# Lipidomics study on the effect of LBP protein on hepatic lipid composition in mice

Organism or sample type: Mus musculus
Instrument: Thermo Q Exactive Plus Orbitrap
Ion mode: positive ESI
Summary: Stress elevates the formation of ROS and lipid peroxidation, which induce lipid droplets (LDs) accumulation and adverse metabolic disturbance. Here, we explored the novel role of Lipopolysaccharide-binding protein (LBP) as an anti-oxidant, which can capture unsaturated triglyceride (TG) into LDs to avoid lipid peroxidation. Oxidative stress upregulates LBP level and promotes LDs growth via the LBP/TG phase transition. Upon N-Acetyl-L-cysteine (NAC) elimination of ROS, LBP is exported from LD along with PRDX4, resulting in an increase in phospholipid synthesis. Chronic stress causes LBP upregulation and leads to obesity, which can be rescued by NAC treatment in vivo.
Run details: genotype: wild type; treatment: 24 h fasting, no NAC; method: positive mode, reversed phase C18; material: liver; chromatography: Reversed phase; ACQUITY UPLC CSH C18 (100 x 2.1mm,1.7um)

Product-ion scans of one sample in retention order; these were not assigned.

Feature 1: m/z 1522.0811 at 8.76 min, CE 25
184.0728	100
758.5671	24

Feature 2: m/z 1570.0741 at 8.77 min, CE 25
86.0968	4
184.0729	100
185.0763	17
186.0772	8
759.5715	4
760.5749	4
761.5774	3
806.5674	6
809.5867	3
810.5902	4
811.5923	3

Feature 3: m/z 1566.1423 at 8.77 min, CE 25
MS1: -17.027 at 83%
86.0968	4
184.0727	100
758.5679	9
808.5831	9
1566.1467	4

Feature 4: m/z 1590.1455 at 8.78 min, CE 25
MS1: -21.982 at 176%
86.0968	4
184.0729	100
782.5682	9
808.5835	9
1590.1479	4

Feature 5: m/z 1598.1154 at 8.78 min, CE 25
86.0968	3
184.0730	100
185.0762	6
808.5836	11
809.5870	11

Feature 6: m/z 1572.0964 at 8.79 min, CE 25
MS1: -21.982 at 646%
86.0968	3
184.0729	100
782.5676	18
808.5834	7

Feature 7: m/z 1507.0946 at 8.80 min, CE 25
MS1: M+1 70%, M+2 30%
184.0730	100
758.5681	23

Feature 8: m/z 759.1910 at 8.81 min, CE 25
86.0968	7
124.9998	4
184.0730	100
185.0765	6

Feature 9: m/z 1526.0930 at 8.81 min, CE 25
86.0967	3
184.0730	100
185.0764	20
186.0774	10
758.5682	5
759.5714	8
760.5745	11
761.5777	8

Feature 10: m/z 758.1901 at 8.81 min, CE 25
86.0968	4
184.0730	100

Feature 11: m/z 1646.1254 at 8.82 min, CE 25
86.0968	3
184.0730	100
185.0764	6
758.5679	13
759.5714	11

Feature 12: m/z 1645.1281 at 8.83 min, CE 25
86.0968	3
184.0729	100
758.5680	21

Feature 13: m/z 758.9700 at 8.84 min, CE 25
86.0968	4
184.0730	100

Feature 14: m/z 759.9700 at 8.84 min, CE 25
86.0968	5
184.0730	100
185.0764	14

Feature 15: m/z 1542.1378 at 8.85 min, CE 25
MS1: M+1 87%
86.0968	4
184.0729	100
185.0761	3
758.5684	9
784.5831	9
1542.1438	4

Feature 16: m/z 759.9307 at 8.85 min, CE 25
86.0968	5
184.0730	100
185.0764	14

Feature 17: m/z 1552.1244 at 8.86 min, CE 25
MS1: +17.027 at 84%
86.0968	4
184.0730	100
185.0764	18
186.0774	9
758.5673	5
759.5714	6
760.5748	10
761.5766	6

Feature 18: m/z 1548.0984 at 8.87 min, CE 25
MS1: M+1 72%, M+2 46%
86.0968	3
184.0729	100
185.0762	6
758.5682	13
759.5712	12

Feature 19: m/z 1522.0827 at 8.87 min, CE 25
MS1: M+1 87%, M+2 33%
184.0729	100
185.0761	6
758.5683	15
759.5713	14

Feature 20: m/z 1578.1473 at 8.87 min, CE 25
86.0968	4
184.0729	100
185.0760	6
758.5684	6
759.5718	5
820.5837	6
821.5872	6

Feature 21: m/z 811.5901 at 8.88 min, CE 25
86.0968	5
184.0730	100
185.0764	33
186.0773	23
811.5927	7

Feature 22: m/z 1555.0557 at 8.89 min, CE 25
79.0546	4
81.0703	6
83.0858	4
91.0545	5
93.0702	5
95.0858	7
105.0700	3
109.1013	4
119.0854	4
121.1012	4
131.0854	5
184.0729	54
185.0764	4
339.2879	4
354.2781	4
385.2730	3
623.5023	98
624.5055	80
649.5178	100
650.5214	90
758.5708	4
759.5730	4

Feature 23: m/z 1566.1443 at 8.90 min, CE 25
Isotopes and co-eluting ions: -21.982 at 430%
86.0968	4
184.0728	100
758.5681	6
782.5681	3
784.5835	3
808.5830	6
1566.1461	4

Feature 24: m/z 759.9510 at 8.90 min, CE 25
86.0968	4
184.0730	100
185.0764	14

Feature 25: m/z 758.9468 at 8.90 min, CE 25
86.0968	4
184.0730	100

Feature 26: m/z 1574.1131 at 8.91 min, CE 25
86.0968	3
184.0730	100
185.0762	6
784.5842	11
785.5870	10

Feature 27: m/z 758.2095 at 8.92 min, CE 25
86.0968	4
184.0730	100

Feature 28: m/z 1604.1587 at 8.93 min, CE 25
86.0968	4
184.0730	100
784.5839	10
820.5837	11
1604.1624	3

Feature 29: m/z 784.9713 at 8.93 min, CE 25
86.0968	4
184.0729	100

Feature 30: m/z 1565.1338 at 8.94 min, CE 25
86.0968	4
184.0729	100
185.0762	6
758.5681	6
759.5718	5
806.5677	6
807.5710	6
1565.1342	5

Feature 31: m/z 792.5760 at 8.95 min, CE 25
86.0968	4
184.0730	100
603.5341	18
650.5216	3
651.5263	29

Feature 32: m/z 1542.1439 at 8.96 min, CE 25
86.0968	4
184.0729	100
758.5681	11
784.5835	11
1542.1465	5

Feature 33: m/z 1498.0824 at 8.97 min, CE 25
184.0729	100
758.5677	27

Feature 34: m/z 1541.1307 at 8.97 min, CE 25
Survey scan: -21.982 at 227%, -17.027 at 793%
86.0968	4
184.0729	100
185.0761	6
758.5683	7
759.5717	6
782.5683	6
783.5715	6
1541.1343	4

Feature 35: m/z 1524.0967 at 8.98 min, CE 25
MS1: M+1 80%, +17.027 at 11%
184.0729	100
758.5683	4
784.5834	20

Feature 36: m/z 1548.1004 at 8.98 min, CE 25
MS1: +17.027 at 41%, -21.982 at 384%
184.0729	100
758.5682	6
808.5826	13

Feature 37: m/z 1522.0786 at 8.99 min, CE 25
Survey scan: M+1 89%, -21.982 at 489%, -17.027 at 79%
86.0968	3
184.0728	100
758.5681	7
782.5677	19

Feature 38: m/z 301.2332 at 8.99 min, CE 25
77.0089	79
132.8764	80
168.0669	100

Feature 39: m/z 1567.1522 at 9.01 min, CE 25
86.0967	4
184.0727	100
185.0759	7
758.5673	4
759.5713	4
808.5825	4
809.5861	4
1567.1481	4

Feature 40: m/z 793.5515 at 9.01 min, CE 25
86.0968	4
184.0730	100
185.0765	12
604.5376	8
652.5358	14

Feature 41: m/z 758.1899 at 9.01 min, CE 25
86.0969	3
184.0731	100

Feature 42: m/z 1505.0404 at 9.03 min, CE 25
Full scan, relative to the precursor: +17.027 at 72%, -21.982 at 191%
86.0969	3
95.0858	3
184.0730	100
185.0764	8
313.2727	17
314.2757	4
599.5026	39
600.5060	28
623.5023	52
624.5057	47
625.5182	8
720.5538	6
721.5563	5
784.5846	5
785.5862	5

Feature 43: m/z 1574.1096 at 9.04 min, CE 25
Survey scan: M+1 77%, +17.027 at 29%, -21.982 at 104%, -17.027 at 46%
86.0968	3
184.0729	100
808.5830	20

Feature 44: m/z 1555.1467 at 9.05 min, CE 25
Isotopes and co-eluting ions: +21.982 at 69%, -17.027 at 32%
86.0968	4
184.0729	100
185.0763	7
758.5677	6
759.5714	5
788.5167	3
789.5214	3
796.5841	5
797.5869	5
1555.1503	4

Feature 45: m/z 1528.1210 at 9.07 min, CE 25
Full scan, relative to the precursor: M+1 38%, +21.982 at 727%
86.0968	3
184.0729	100
185.0763	10
186.0773	5
759.5717	3
760.5753	5
761.5773	3
784.5836	9
788.5156	4

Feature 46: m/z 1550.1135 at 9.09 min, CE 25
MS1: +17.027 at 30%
86.0968	3
184.0729	100
185.0762	7
784.5837	12
785.5869	12

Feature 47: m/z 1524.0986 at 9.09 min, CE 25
86.0968	3
184.0729	100
185.0762	6
758.5683	9
759.5715	9
784.5837	4
785.5872	4

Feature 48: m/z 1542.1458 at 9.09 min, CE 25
86.0968	4
184.0728	100
185.0756	7
758.5681	6
759.5712	6
784.5834	6
785.5865	6

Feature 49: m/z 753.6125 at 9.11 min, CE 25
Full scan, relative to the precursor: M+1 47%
86.0968	3
184.0729	100
753.6121	5

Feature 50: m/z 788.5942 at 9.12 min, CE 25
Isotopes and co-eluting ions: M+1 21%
86.0968	6
120.9660	4
164.0079	8
184.0729	100
185.0764	43
186.0773	44
187.0806	10
603.5342	19
647.4999	19
745.4763	5
788.5879	6

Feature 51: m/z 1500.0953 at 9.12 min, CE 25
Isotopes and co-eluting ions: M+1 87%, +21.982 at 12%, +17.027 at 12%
184.0728	100
784.5831	23

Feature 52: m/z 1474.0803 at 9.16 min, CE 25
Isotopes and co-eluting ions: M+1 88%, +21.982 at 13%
184.0726	100
758.5666	26

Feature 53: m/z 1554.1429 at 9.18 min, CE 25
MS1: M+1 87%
86.0967	4
184.0728	100
575.5020	3
758.5676	10
796.5834	11
1554.1460	4

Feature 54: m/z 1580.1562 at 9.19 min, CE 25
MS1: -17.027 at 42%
86.0967	4
184.0727	100
784.5827	10
796.5829	10
1580.1592	4

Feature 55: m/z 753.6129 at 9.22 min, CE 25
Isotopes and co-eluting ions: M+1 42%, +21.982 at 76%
86.0967	4
184.0728	100
753.6111	5

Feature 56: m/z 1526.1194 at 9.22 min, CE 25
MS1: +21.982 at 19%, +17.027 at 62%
86.0968	3
184.0728	100
637.5179	6
784.5829	14
810.5984	9

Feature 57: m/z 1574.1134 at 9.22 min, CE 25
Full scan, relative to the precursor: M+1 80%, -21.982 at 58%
86.0968	3
184.0729	100
796.5835	17

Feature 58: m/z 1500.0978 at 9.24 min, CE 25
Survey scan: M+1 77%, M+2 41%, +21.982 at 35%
184.0728	100
758.5676	18
784.5833	7

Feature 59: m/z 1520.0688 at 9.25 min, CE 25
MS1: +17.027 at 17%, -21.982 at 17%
81.0703	5
95.0857	6
109.1013	4
184.0729	6
327.2890	3
601.5178	86
602.5211	71
637.5176	100
638.5208	94

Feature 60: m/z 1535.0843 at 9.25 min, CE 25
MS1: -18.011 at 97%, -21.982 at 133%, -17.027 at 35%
81.0703	8
95.0859	8
109.1012	5
121.1012	5
184.0729	63
185.0766	5
265.2522	4
365.3041	13
366.3088	5
601.5181	98
602.5214	84
603.5261	6
626.5209	5
627.5251	5
649.5199	4
650.5207	8
651.5330	100
652.5369	94
677.5477	4
678.5529	4
792.5702	5
793.5809	5

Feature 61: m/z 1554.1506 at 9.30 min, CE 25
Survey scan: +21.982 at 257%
86.0968	4
184.0729	100
185.0763	8
601.5181	21
602.5215	17
758.5672	4
759.5718	4
796.5851	4
797.5870	4

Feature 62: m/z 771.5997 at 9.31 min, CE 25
86.0968	4
184.0729	100
185.0763	35
186.0772	26
602.5210	6
771.5989	7

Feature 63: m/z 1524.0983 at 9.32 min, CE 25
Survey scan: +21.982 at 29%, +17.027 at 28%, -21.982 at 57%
86.0968	3
184.0729	100
758.5680	13
782.5677	8
